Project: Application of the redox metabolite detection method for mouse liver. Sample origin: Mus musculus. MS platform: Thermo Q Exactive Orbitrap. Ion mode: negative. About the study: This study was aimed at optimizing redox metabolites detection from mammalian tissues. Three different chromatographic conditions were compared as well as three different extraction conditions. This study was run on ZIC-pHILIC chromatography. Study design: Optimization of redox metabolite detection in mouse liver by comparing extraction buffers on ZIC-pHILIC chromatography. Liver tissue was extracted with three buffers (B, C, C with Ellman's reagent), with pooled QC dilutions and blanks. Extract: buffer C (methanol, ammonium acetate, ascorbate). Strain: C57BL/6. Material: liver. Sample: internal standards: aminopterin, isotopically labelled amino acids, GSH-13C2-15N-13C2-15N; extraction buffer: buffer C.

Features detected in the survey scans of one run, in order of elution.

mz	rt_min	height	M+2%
425.569	8.32	7.7e4	-
116.929	8.33	8.6e4	-
114.020	8.33	4.8e4	-
140.978	8.33	4.6e4	-
160.025	8.33	4.4e4	-
314.099	8.33	2.1e4	-
232.925	8.35	2.3e4	-
258.921	8.35	2.3e4	-
152.535	8.35	8.1e4	-
166.975	8.35	3.5e4	-
236.174	8.35	2.3e4	-
383.047	8.38	1.2e5	-
370.070	8.38	9.3e4	-
365.037	8.38	6.4e4	-
159.543	8.38	4.4e4	-
194.991	8.38	4.3e4	-
348.058	8.38	4.0e4	-
288.109	8.38	3.5e4	-
153.092	8.38	2.9e4	-
232.094	8.38	2.8e4	-
114.936	8.38	2.8e4	-
202.072	8.38	2.5e4	-
218.031	8.38	2.3e4	-
124.988	8.38	2.1e4	-
126.020	8.38	2.0e4	-
236.005	8.40	9.4e4	-
125.900	8.40	5.9e4	-
342.075	8.40	4.3e4	-
228.932	8.40	4.1e4	-
382.063	8.40	3.8e4	-
364.053	8.40	3.6e4	-
162.960	8.40	3.2e4	-
392.051	8.40	2.9e4	-
133.066	8.40	2.7e4	-
112.040	8.40	2.7e4	-
118.015	8.40	2.3e4	-
209.067	8.40	2.1e4	-
182.010	8.40	2.0e4	-
226.039	8.43	5.4e4	-
152.981	8.43	4.4e4	-
